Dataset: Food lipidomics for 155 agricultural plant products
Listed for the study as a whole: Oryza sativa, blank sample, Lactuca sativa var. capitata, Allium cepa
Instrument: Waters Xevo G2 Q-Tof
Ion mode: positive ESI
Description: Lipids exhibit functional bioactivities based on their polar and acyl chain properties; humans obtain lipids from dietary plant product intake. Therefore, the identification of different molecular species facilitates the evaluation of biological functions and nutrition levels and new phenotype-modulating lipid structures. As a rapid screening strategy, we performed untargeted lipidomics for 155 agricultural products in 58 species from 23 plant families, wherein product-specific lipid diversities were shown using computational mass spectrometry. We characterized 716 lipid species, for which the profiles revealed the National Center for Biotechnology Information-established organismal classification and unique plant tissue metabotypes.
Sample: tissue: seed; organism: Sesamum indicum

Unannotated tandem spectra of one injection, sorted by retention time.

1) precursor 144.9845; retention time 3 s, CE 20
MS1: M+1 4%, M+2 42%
105.957[100]

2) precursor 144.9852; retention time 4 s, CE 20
103.954[100]

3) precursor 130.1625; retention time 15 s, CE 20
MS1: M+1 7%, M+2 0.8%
111.125[43]
116.659[100]
124.750[59]

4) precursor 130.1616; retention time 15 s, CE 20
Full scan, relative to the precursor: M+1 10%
130.163[100]

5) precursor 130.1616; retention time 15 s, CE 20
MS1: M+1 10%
130.157[100]

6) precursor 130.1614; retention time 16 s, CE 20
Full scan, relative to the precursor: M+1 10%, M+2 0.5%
102.072[100]
116.095[61]

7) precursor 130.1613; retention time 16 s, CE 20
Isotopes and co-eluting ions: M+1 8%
105.037[100]
130.161[56]

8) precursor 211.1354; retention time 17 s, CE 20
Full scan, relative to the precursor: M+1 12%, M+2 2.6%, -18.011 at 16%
100.029[46]
107.085[100]
111.079[83]
135.083[71]
168.075[46]
198.099[56]
202.106[51]

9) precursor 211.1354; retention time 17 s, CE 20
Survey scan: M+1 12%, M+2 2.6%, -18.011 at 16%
105.069[41]
107.094[23]
109.069[79]
109.111[30]
127.019[100]
128.060[26]
135.089[32]
152.112[23]
153.094[57]
155.118[25]
170.105[28]
172.047[25]

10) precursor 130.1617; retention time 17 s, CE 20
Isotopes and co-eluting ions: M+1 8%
130.168[100]

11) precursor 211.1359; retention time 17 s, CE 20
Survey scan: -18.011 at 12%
100.082[5]
107.048[9]
109.068[5]
109.105[5]
116.034[5]
117.076[8]
119.095[5]
121.104[6]
126.097[6]
135.084[13]
139.078[6]
147.065[12]
149.927[6]
150.062[100]
150.093[11]
151.049[5]
154.118[6]
169.124[5]

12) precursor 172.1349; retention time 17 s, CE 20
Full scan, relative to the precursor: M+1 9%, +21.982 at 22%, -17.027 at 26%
100.080[86]
114.091[56]
115.065[56]
116.101[100]
132.087[50]
148.079[36]

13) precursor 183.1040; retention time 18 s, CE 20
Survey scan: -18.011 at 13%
100.053[8]
100.081[7]
125.058[10]
127.074[100]

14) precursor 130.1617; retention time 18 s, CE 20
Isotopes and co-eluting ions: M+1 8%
130.159[100]

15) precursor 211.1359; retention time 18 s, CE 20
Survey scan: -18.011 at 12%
109.066[100]
109.071[83]
109.102[45]
131.063[70]
132.064[47]
135.080[51]
167.098[85]
176.071[42]

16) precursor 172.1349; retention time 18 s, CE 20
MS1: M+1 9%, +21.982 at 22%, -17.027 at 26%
109.111[31]
115.057[38]
139.050[26]
142.077[37]
158.061[100]

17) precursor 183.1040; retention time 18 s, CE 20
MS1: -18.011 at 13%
100.058[58]
104.108[100]
109.064[55]
110.078[91]
112.109[76]
123.076[91]
137.103[67]
142.082[91]

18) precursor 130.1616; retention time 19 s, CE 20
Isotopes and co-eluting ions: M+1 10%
109.068[100]
116.631[100]

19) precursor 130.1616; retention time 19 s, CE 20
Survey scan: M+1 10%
130.156[99]
130.162[100]

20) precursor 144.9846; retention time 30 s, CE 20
103.956[100]
105.957[42]
120.985[46]

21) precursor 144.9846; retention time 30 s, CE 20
103.960[100]
141.638[30]

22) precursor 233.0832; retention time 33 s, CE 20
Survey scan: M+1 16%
103.062[6]
114.953[9]
115.051[37]
115.058[100]
116.058[5]
117.060[8]
117.066[14]
117.081[10]
127.056[30]
129.057[5]
129.073[6]
131.937[5]
143.039[18]
143.048[38]
143.056[37]
145.063[18]
149.027[14]
155.046[21]
155.060[5]
171.048[11]
171.805[5]
172.055[5]
173.045[15]
173.061[54]
173.069[13]
183.053[6]
185.063[56]
186.066[13]

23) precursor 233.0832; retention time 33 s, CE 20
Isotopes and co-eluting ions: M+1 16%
115.051[51]
115.058[100]
116.056[9]
117.072[18]
117.080[19]
118.077[8]
127.053[98]
127.062[39]
128.064[33]
129.073[12]
135.048[8]
143.050[83]
143.061[13]
144.055[24]
145.030[7]
145.066[28]
149.023[6]
149.042[8]
155.054[24]
171.037[7]
172.054[87]
173.065[80]
175.072[10]
183.058[7]
185.032[8]
185.058[82]
185.070[16]
186.072[17]

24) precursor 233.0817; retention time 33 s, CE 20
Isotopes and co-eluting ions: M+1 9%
103.057[3]
109.099[4]
115.057[100]
116.058[17]
117.051[6]
117.072[7]
121.066[3]
127.056[23]
127.950[3]
128.060[12]
129.075[8]
143.046[45]
143.056[22]
144.057[5]
145.070[11]
146.108[5]
148.035[3]
157.060[4]
158.064[20]
172.051[6]
173.058[23]
173.070[18]
175.066[3]
182.189[3]
185.031[6]
185.058[24]
185.065[51]
187.057[5]

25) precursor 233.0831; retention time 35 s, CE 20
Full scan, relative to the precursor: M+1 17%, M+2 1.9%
115.056[92]
115.126[8]
116.056[17]
117.072[7]
127.050[25]
127.061[11]
128.051[4]
128.059[9]
129.068[15]
129.083[4]
131.054[4]
135.044[15]
143.052[94]
144.051[7]
145.064[6]
145.076[7]
145.083[6]
149.024[16]
155.052[6]
156.058[5]
158.067[3]
171.046[9]
173.025[3]
173.061[44]
185.061[100]
186.066[12]
191.177[3]
204.074[4]

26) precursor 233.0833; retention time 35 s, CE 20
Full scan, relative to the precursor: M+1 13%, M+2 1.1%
105.073[4]
115.030[4]
115.058[100]
116.061[19]
117.073[36]
118.076[5]
127.049[11]
127.056[18]
128.058[4]
129.072[14]
130.074[6]
131.922[4]
143.004[5]
143.032[4]
143.053[78]
145.067[25]
155.029[3]
155.054[3]
157.080[4]
172.054[6]
172.065[4]
173.059[58]
173.070[17]
174.067[18]
185.062[55]
186.061[13]
186.075[5]
187.067[4]

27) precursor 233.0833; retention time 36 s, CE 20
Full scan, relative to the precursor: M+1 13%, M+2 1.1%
115.056[100]
115.883[3]
116.055[8]
116.068[14]
117.073[5]
118.078[6]
121.062[3]
127.052[26]
127.061[19]
129.066[3]
129.074[4]
131.934[6]
135.044[5]
143.048[51]
144.051[15]
145.067[3]
146.071[7]
149.026[3]
155.047[12]
173.048[12]
173.062[70]
173.151[8]
174.071[3]
183.037[6]
185.060[55]
186.057[3]
186.068[11]
186.832[7]

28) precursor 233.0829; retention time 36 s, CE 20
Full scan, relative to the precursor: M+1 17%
105.073[6]
109.106[4]
115.059[100]
116.056[26]
117.071[6]
117.083[6]
127.056[32]
128.059[11]
129.067[9]
129.075[3]
130.076[3]
131.045[20]
140.946[3]
143.051[53]
145.061[29]
145.070[4]
146.066[2]
155.060[3]
157.065[10]
173.063[26]
173.072[12]
174.066[4]
174.079[4]
185.014[21]
185.051[5]
185.064[37]
186.073[17]
201.160[3]

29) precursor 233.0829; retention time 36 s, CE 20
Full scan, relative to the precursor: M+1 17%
103.058[4]
105.067[2]
109.108[3]
115.054[46]
115.061[22]
115.971[2]
116.054[3]
116.061[7]
117.068[4]
125.040[3]
127.050[11]
127.061[9]
128.059[2]
135.046[13]
143.045[25]
143.052[29]
144.049[3]
145.065[7]
146.015[8]
155.054[2]
156.055[3]
173.057[57]
185.057[100]
185.091[3]
185.127[2]
186.066[8]
187.078[2]
215.152[3]

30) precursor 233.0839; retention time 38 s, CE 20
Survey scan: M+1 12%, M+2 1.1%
104.064[10]
109.103[6]
115.049[18]
115.058[100]
116.065[7]
117.069[16]
121.041[4]
127.056[49]
128.070[8]
129.067[17]
129.075[8]
135.046[15]
135.058[4]
142.821[4]
143.047[43]
143.117[6]
144.062[6]
145.065[4]
155.053[25]
157.060[6]
157.071[6]
171.057[5]
173.060[38]
173.071[17]
174.066[64]
185.063[58]
186.057[10]
186.072[13]
